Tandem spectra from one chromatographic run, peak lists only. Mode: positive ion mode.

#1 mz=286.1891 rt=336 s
**TOP, over 50%** 186.0561; 188.0691
**HIGH, 15 to 50%** 175.0644; 284.3365; 174.0552
**MID, 4 to 15%** 202.0859; 184.0788; 197.0824; 187.0570; 201.0835; 118.0623; 147.0652; 146.0574; 192.0856; 217.1005; 130.0567; 199.0919; 203.0847; 200.0735; 189.0793; 106.0696; 214.0869

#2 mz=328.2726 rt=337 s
**TOP, over 50%** 172.0704; 326.2474; 184.0791; 186.0920
**HIGH, 15 to 50%** 159.0689; 142.9513; 200.0787; 215.1421; 221.1198; 203.0961; 156.0808; 174.0913; 176.0649; 188.0609; 190.0328
**MID, 4 to 15%** 185.0834; 175.0598; 325.3120; 326.3936

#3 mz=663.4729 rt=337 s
**TOP, over 50%** 439.2049; 551.3262
**HIGH, 15 to 50%** 495.2613; 607.3942; 383.1440; 496.2599; 552.3253; 591.3981
**MID, 4 to 15%** 553.3259; 440.1911; 307.0994; 326.9236; 333.9916; 385.1463; 464.4348; 137.1211; 363.1653; 233.1166; 288.1928; 609.4004; 325.0592; 384.1599

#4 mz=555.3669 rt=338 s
**TOP, over 50%** 357.1878; 211.1320; 409.2946
**HIGH, 15 to 50%** 407.2839; 553.3372; 385.2270; 212.1438; 451.7606; 237.1387; 410.3002
**MID, 4 to 15%** 239.1610; 441.2149; 208.1778; 288.2051; 407.1480; 437.2195; 270.1798; 368.0277; 314.0974; 398.2271; 172.1538; 358.1959

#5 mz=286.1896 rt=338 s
**TOP, over 50%** 186.0554; 175.0638; 284.3311
**HIGH, 15 to 50%** 146.0574; 147.0697; 188.0672; 202.0834; 176.0647; 213.0899; 199.0827; 203.0868; 115.0550
**MID, 4 to 15%** 221.0911; 214.1146; 133.0466; 184.0823; 200.0666; 189.0672

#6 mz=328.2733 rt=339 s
**TOP, over 50%** 326.2503; 159.0674
**HIGH, 15 to 50%** 172.0779; 184.0833; 186.0469; 190.8946; 312.3038; 284.1436; 160.0634; 195.0740; 196.0723; 221.2238; 255.1302
**MID, 4 to 15%** 185.0831; 193.0406

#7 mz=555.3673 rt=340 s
**TOP, over 50%** 409.2921; 357.1927; 211.1313
**HIGH, 15 to 50%** 385.2171; 410.2967; 212.1313; 187.0562; 239.1626; 169.0447; 358.1961
**MID, 4 to 15%** 270.1907; 229.1538; 500.7511; 183.1461; 404.3054; 301.0974; 411.3076; 495.3314; 411.2120; 161.1299; 313.0934; 553.3350

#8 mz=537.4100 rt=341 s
**TOP, over 50%** 153.1257
**HIGH, 15 to 50%** 135.1133; 163.1507; 154.1301; 199.1668; 173.1424; 164.1481; 183.1686; 291.2361; 171.1436; 219.1717; 283.2637
**MID, 4 to 15%** 172.1374; 200.1727; 182.1555; 497.2910; 181.1620; 136.1190; 340.3313

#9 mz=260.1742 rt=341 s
**TOP, over 50%** 175.0616; 147.0730
**HIGH, 15 to 50%** 258.1942; 177.0643; 202.0801
**MID, 4 to 15%** 145.0778; 245.1708; 119.0687; 172.0788; 244.1738

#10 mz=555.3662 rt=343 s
**TOP, over 50%** 409.2918; 357.1867
**HIGH, 15 to 50%** 211.1311; 239.1582; 187.0569; 410.2873; 169.0510; 385.2186
**MID, 4 to 15%** 212.1327; 314.0977; 359.1918; 191.0005; 281.1433; 413.2097; 344.1437; 448.6503; 339.1835; 346.1568; 358.1848; 411.2977; 386.2203; 313.1382

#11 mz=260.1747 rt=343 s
**TOP, over 50%** 188.0696; 175.0633; 183.0683
**HIGH, 15 to 50%** 174.0576; 158.0575; 186.0510; 176.0648; 245.1806; 229.1434; 105.0741

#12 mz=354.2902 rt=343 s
**TOP, over 50%** 172.0802
**HIGH, 15 to 50%** 83.0847; 158.0057; 352.2670; 95.0855; 159.0695; 125.1322; 208.1688; 214.1241; 284.1975; 131.0033; 173.0711; 175.0598; 160.0796; 200.1094

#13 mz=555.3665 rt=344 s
**TOP, over 50%** 409.2886; 211.1311; 357.1888
**HIGH, 15 to 50%** 239.1598; 385.2164; 410.2895
**MID, 4 to 15%** 386.2190; 358.1869; 169.0457; 411.2211; 232.1247; 333.9912; 413.2354; 143.0197; 387.2377; 188.0607; 359.1826; 443.2524; 553.3068; 187.0481; 272.1952; 293.1642

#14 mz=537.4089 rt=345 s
**TOP, over 50%** 102.0901; 153.1305; 182.1656; 136.1226; 199.1692; 369.1940
**HIGH, 15 to 50%** 181.1618; 442.2197; 184.1392; 144.1118; 163.1505; 254.1335; 123.1225; 283.2621; 340.3112; 93.0701; 172.1455; 135.1135; 497.2934; 200.1678; 503.1351; 535.1400

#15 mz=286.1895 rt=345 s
**TOP, over 50%** 186.0558; 175.0644; 284.3321
**HIGH, 15 to 50%** 188.0699; 200.0701; 147.0643; 202.0833; 187.0481; 189.0714; 158.0617; 176.0647; 142.0381; 172.0702; 146.0619
**MID, 4 to 15%** 183.0768; 201.0662; 196.1081; 230.1092; 129.0554; 159.0691; 184.0700; 174.0575

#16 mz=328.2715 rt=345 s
**TOP, over 50%** 172.0757; 159.0693; 160.0740; 326.2465
**HIGH, 15 to 50%** 174.0239; 173.0918; 148.0251; 214.1239; 240.1167; 315.1602; 185.0783; 273.1530; 207.0482; 263.1127; 170.0611; 216.0965; 256.1800; 292.3245

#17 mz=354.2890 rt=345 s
**TOP, over 50%** 173.0750; 159.0794
**HIGH, 15 to 50%** 70.0622; 172.0735; 352.2703; 186.0954; 184.0700; 174.0827; 258.1733; 198.0947

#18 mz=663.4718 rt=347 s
**TOP, over 50%** 495.2686; 551.3281
**HIGH, 15 to 50%** 439.2034; 552.3267; 496.2666; 383.1412; 607.3929
**MID, 4 to 15%** 440.2039; 335.2512; 379.1657; 608.3818; 619.7722; 143.0124; 260.1749; 497.2487; 274.9897; 661.3557; 454.2579; 294.9465; 363.1657; 553.3463; 384.1342

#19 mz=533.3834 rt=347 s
**TOP, over 50%** 153.1277; 181.1586; 171.1361; 163.1482
**HIGH, 15 to 50%** 135.1203; 199.1696; 107.0834; 182.1624
**MID, 4 to 15%** 111.1136; 97.0962; 172.1406; 164.1513; 121.0986; 95.0834; 109.1042; 154.1329; 69.0683; 200.1737; 161.1381

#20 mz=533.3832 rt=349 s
**TOP, over 50%** 153.1277; 181.1599
**HIGH, 15 to 50%** 163.1485; 171.1365; 199.1678; 135.1170
**MID, 4 to 15%** 154.1347; 182.1637; 83.0876; 97.0918; 125.0971; 121.0992; 164.1481; 136.1153; 111.1059; 81.0737

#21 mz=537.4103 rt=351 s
**TOP, over 50%** 153.1243
**HIGH, 15 to 50%** 340.3226; 163.1391; 122.1060; 199.1725; 181.1559; 136.1299; 208.9232; 499.9228; 367.1352; 278.2646; 370.1949; 172.1453; 111.1170; 128.1084; 329.0931; 346.8918; 347.2006; 200.1722; 107.0893; 363.1767; 262.1414

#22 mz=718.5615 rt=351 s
**TOP, over 50%** 577.5170
**HIGH, 15 to 50%** 578.5201; 313.2658; 339.2959
**MID, 4 to 15%** 111.1103; 204.0597; 319.1556; 147.1190; 429.2997; 579.5478; 122.1060; 135.1130; 265.2466; 337.2722; 493.3885; 209.1536; 309.3032; 308.3063; 574.7079

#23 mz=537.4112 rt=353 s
**TOP, over 50%** 340.3214; 369.2027; 212.0863; 261.1726
**HIGH, 15 to 50%** 123.1154; 283.2633; 98.1111; 154.1279; 442.2151; 497.2544

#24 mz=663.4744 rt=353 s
**TOP, over 50%** 495.2606; 551.3277
**HIGH, 15 to 50%** 439.2030; 607.3854; 383.1329; 440.2048; 384.1433
**MID, 4 to 15%** 496.2700; 307.1215; 608.3964; 552.3213; 363.1650; 497.3188; 327.0780; 227.1793; 639.8456; 186.0557; 553.3370

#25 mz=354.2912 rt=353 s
**TOP, over 50%** 172.0703; 159.0689
**HIGH, 15 to 50%** 271.1866; 187.0918; 214.1240; 333.2578; 173.0835
**MID, 4 to 15%** 352.3808

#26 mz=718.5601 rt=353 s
**TOP, over 50%** 577.5112
**HIGH, 15 to 50%** 578.5114; 85.1011
**MID, 4 to 15%** 452.4655; 577.3879; 83.0905; 135.1206; 125.0965; 239.2484; 155.0075; 257.2524; 266.2549; 462.3076; 221.2133; 579.5301; 122.1062; 313.2841; 111.1172; 213.1830; 265.2677; 543.4293; 576.4801

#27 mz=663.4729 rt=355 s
**TOP, over 50%** 551.3254; 495.2612; 439.2033
**HIGH, 15 to 50%** 383.1390; 496.2711; 552.3375; 440.2003
**MID, 4 to 15%** 607.3958; 327.0705; 556.4484; 553.3253; 385.1584; 608.3997; 240.9571; 246.0896; 251.0438; 384.1513; 472.4080; 123.1154; 245.7997; 497.2619; 148.1182

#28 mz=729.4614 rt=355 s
**TOP, over 50%** 685.4328; 686.4401
**HIGH, 15 to 50%** 315.1027; 437.3202; 531.2742; 687.4437
**MID, 4 to 15%** 705.8956; 239.1626; 333.1223; 438.3273; 583.3727; 169.0403; 589.5079; 369.2638; 727.4464; 316.1088; 385.2210; 529.7863; 322.2952; 308.1276; 244.1635; 259.1677

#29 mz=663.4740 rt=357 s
**TOP, over 50%** 551.3222; 495.2676
**HIGH, 15 to 50%** 439.2017; 383.1410; 496.2650; 552.3288; 607.3916; 440.2107; 327.0688; 384.1487
**MID, 4 to 15%** 608.3872; 498.3642; 307.1208; 553.3214; 407.2314; 130.0781; 349.6870; 497.2734; 550.8231; 552.8145; 660.3043; 147.1112

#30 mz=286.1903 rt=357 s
**TOP, over 50%** 186.0562; 175.0651; 188.0728
**HIGH, 15 to 50%** 198.0922; 184.0696; 284.3317; 214.0862; 216.1055; 158.0614; 146.0497; 160.0389; 172.0699; 132.0410; 189.0757; 228.1405
**MID, 4 to 15%** 268.1819; 147.0648; 184.1648; 174.0488; 118.0619; 187.0659

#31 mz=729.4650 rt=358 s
**TOP, over 50%** 685.4391; 686.4397
**HIGH, 15 to 50%** 687.4437
**MID, 4 to 15%** 194.1489; 591.5416; 437.3133; 132.1142; 353.2480; 705.4539; 727.4965; 316.1207; 686.0358; 305.9491; 583.3942; 688.4687

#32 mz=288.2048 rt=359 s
**TOP, over 50%** 286.1767; 186.0543; 175.0622
**HIGH, 15 to 50%** 147.0681; 188.0721; 176.0731
**MID, 4 to 15%** 146.0604; 159.0648; 200.0787; 162.0511; 183.0593; 214.0863; 285.3263; 142.0455; 148.0404; 172.0783; 173.0748; 174.0488; 185.0829; 154.0722; 256.1694

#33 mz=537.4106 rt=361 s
**TOP, over 50%** 278.2015; 340.3117; 286.1783; 535.1555; 495.2604; 369.1962; 172.1457; 217.1193

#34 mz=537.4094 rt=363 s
**TOP, over 50%** 340.3210; 482.2406
**HIGH, 15 to 50%** 163.1510; 535.3138; 430.9801; 497.2631; 164.1539

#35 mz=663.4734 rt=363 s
**TOP, over 50%** 495.2672; 551.3262
**HIGH, 15 to 50%** 439.2043; 383.1401; 496.2599; 552.3264
**MID, 4 to 15%** 440.2159; 607.3898; 384.1467; 327.0798; 614.0413; 609.4064; 518.6961; 608.3926; 116.0282; 405.2034; 328.0970; 452.3580

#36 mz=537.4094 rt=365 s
**TOP, over 50%** 283.2527; 483.2340; 370.2323; 162.9797; 225.0898; 340.3584; 276.1955

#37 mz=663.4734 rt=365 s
**TOP, over 50%** 551.3287; 495.2666
**HIGH, 15 to 50%** 496.2732; 552.3312; 439.2003; 383.1343; 440.2062; 607.3896
**MID, 4 to 15%** 609.4068; 384.1395; 553.3406; 281.2181; 497.2744; 482.9958; 307.1328; 574.7754; 441.1956; 596.3685; 150.0562; 306.9950; 498.2718; 608.3983

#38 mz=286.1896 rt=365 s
**TOP, over 50%** 186.0555; 175.0644; 188.0712
**HIGH, 15 to 50%** 146.0553; 172.0703; 187.0554; 174.0554; 147.0673; 176.0648; 200.0824; 162.0503; 184.0701; 133.0540; 160.0715; 199.0558; 202.0980; 275.0844; 258.1427; 284.1975; 159.0731; 158.0458; 189.0805

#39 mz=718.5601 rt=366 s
**TOP, over 50%** 577.5170
**HIGH, 15 to 50%** 578.5208
**MID, 4 to 15%** 314.2784; 282.2783; 265.2574; 109.1107; 475.4471; 544.4552; 575.5070; 155.0075; 339.2892; 716.4531; 137.1359; 143.0732; 495.2458; 306.2844; 95.0855; 576.4944; 239.2741; 265.8598; 614.7195; 219.1337

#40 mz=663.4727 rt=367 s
**TOP, over 50%** 495.2662; 551.3276; 439.2002
**HIGH, 15 to 50%** 496.2684; 383.1346; 607.3865; 552.3281; 440.1948
**MID, 4 to 15%** 327.0729; 553.3294; 251.0440; 384.1357; 307.1104; 359.7356; 608.3917; 365.0990; 147.1427; 363.1714; 609.3796; 659.2744; 498.2643; 497.2673

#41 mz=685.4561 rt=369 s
**TOP, over 50%** 313.1159; 325.2662; 496.2539; 569.3943; 552.3370; 680.1740; 287.1929; 537.3623

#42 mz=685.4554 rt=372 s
**TOP, over 50%** 172.1121; 552.3303; 174.1501; 495.2882; 665.4258; 683.4020; 120.0512; 497.2620; 609.3893; 298.2832
**HIGH, 15 to 50%** 682.1862; 373.1938; 603.4717

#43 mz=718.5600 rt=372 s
**TOP, over 50%** 577.5136
**HIGH, 15 to 50%** 578.5231; 313.2657
**MID, 4 to 15%** 308.2804; 124.0153; 576.4880; 95.0793; 579.5439; 575.5107; 265.2498; 288.1980; 97.0973; 359.9774; 149.1284; 182.1122; 524.3720; 659.2783; 661.4200; 309.2812; 239.2370; 339.2825; 363.8820

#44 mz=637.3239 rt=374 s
**TOP, over 50%** 581.2416
**HIGH, 15 to 50%** 337.0251; 525.1776; 582.2463; 393.0831
**MID, 4 to 15%** 338.0286; 147.1173; 239.0481; 227.0474; 469.1241; 583.2397; 394.1024; 425.7031; 470.1257; 526.1813; 399.0551; 606.3887

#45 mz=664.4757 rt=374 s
**TOP, over 50%** 495.2646
**HIGH, 15 to 50%** 551.3284; 439.2036; 607.3859; 440.1974
**MID, 4 to 15%** 383.1423; 496.2653; 552.3390; 384.1374; 327.0846; 609.4185; 251.0485; 553.3451; 608.3953

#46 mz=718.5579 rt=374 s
**TOP, over 50%** 577.5158
**HIGH, 15 to 50%** 578.5127; 239.2365; 579.5344
**MID, 4 to 15%** 265.2926; 537.3847; 107.0831; 274.1869; 95.0794; 149.1311; 414.0529; 519.0153; 81.0682; 495.2607; 96.0889; 109.0975; 266.2553; 580.5825; 308.3073; 309.3042; 313.2915; 282.2930

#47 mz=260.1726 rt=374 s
**TOP, over 50%** 175.0640; 176.0669
**HIGH, 15 to 50%** 228.1606; 147.0654; 159.0653; 130.0641; 244.1839
**MID, 4 to 15%** 136.1006

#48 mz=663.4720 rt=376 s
**TOP, over 50%** 495.2657; 551.3265; 383.1395
**HIGH, 15 to 50%** 439.2048; 607.3897; 496.2798; 552.3405; 440.2081
**MID, 4 to 15%** 608.3896; 307.1111; 327.0763; 384.1577; 251.0399; 609.4066; 363.2145; 495.4880; 455.3320; 147.1149; 497.2881; 661.4731

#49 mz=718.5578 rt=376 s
**TOP, over 50%** 577.5217
**HIGH, 15 to 50%** 578.5238; 265.2502
**MID, 4 to 15%** 282.2886; 313.2756; 96.0890; 575.5026; 162.1024; 107.0831; 113.0948; 327.0624; 339.3009; 579.5291; 97.0975; 109.1043; 121.1014; 237.2223; 239.2371; 205.1911; 95.0857; 575.3727; 264.2416

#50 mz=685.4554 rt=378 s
**TOP, over 50%** 496.2563; 426.8074; 608.3978; 609.3887; 682.4185; 593.5225; 664.4554
**HIGH, 15 to 50%** 543.3099; 607.3920; 497.2794

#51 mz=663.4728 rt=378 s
**TOP, over 50%** 495.2626; 551.3224
**HIGH, 15 to 50%** 439.2043; 383.1392; 607.3890; 496.2730; 327.0812; 552.3278; 608.4012; 440.2072
**MID, 4 to 15%** 609.3882; 245.1503; 302.9022; 199.8117; 307.1026; 626.4689

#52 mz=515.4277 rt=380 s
**TOP, over 50%** 143.0175
**HIGH, 15 to 50%** 89.0041
**MID, 4 to 15%** 133.0315; 115.0206; 257.2468; 189.1194; 109.1037; 161.0211; 149.1358; 95.0790; 187.0477; 328.3299; 107.0166; 135.0313; 221.2233; 141.0141; 105.0019; 107.0892; 180.1131; 265.0698; 477.2959; 173.1165

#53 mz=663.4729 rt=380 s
**TOP, over 50%** 495.2653; 551.3237
**HIGH, 15 to 50%** 439.2007; 383.1349; 496.2669; 552.3292; 607.3900
**MID, 4 to 15%** 440.2006; 608.3983; 327.0786; 384.1429; 147.1151; 307.1102

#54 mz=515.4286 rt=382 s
**TOP, over 50%** 143.0147; 89.0044
**HIGH, 15 to 50%** 257.2470; 115.0240
**MID, 4 to 15%** 258.2448; 161.0292; 117.0186; 188.0694; 71.0902; 165.1676; 133.0465; 144.0123; 159.1132; 162.0289; 179.0405; 275.2614; 73.0271; 301.2516; 169.1976; 272.1214; 179.1822; 239.2422

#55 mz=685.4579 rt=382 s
**TOP, over 50%** 649.3607; 634.3107; 468.6607; 211.1218; 588.3011; 202.1159; 440.1978; 552.3209; 441.2100; 319.0533
**HIGH, 15 to 50%** 311.3020; 287.1923

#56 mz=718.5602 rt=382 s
**TOP, over 50%** 577.5176
**HIGH, 15 to 50%** 578.5244
**MID, 4 to 15%** 308.2953; 97.0991; 282.2705; 265.2420; 579.5278; 575.5048; 164.0064; 95.0792; 283.2953; 393.2563; 311.3695; 137.1283; 481.2878; 247.2406; 552.3658; 109.0973; 121.1010; 314.2668; 256.2819; 313.2962

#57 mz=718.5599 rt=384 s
**TOP, over 50%** 577.5179
**HIGH, 15 to 50%** 578.5184; 265.2539; 239.2312; 313.2731
**MID, 4 to 15%** 579.5362; 266.2599; 370.8584; 308.2960; 95.0856; 515.7530; 165.1680; 282.2718; 315.2400; 113.1285; 156.1366; 377.9749; 143.0733; 546.1378

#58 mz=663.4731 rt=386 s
**TOP, over 50%** 495.2630; 551.3238; 439.2014
**HIGH, 15 to 50%** 383.1416; 552.3330; 607.3933; 496.2654; 440.2094
**MID, 4 to 15%** 327.0786; 384.1373; 608.3974; 497.2794; 307.1081; 609.4037; 251.0473; 328.0823; 324.0029

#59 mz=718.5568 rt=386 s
**TOP, over 50%** 577.5153; 578.5181
**MID, 4 to 15%** 339.2777; 149.1307; 308.2847; 282.3526; 575.5110; 265.2407; 280.2572; 95.0856; 239.2335; 81.0695; 113.0946; 414.4809; 283.2809; 579.5297; 172.1207; 716.5889; 303.2580; 109.1041; 497.4616; 240.2455

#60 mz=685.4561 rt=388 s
**TOP, over 50%** 496.2638; 377.8008; 600.2659; 326.7733
**HIGH, 15 to 50%** 89.0560; 441.1881; 177.1234; 327.2344; 552.3317; 439.2524; 480.1141; 682.2292; 308.1164; 546.4348; 607.4081

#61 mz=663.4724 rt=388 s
**TOP, over 50%** 495.2624; 551.3255; 439.2017
**HIGH, 15 to 50%** 496.2644; 383.1441; 607.3834; 552.3279
**MID, 4 to 15%** 440.2081; 553.3333; 327.0708; 608.3959; 441.2068; 497.2744; 661.4761; 289.0078; 384.1414; 307.1124; 603.5028; 547.0756

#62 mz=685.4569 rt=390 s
**TOP, over 50%** 653.4605; 168.0059; 341.9947; 683.4582
**HIGH, 15 to 50%** 608.3796; 403.2417; 368.3579; 552.3368; 496.2757; 609.3931; 682.3600

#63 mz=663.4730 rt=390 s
**TOP, over 50%** 495.2639; 551.3243
**HIGH, 15 to 50%** 383.1406; 607.3879; 439.2048; 496.2678; 552.3270; 440.2007
**MID, 4 to 15%** 384.1407; 608.3907; 553.3275; 441.1958; 327.0771; 459.6525; 328.0746; 585.8303; 661.4802; 307.1035; 546.4645; 251.0443; 497.2580

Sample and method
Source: Pseudomonas aeruginosa
Acquired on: microTOF LC
Preparation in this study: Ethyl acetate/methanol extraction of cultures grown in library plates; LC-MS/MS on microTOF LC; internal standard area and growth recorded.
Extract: ethyl acetate/methanol
Strain: PA14
Genotype: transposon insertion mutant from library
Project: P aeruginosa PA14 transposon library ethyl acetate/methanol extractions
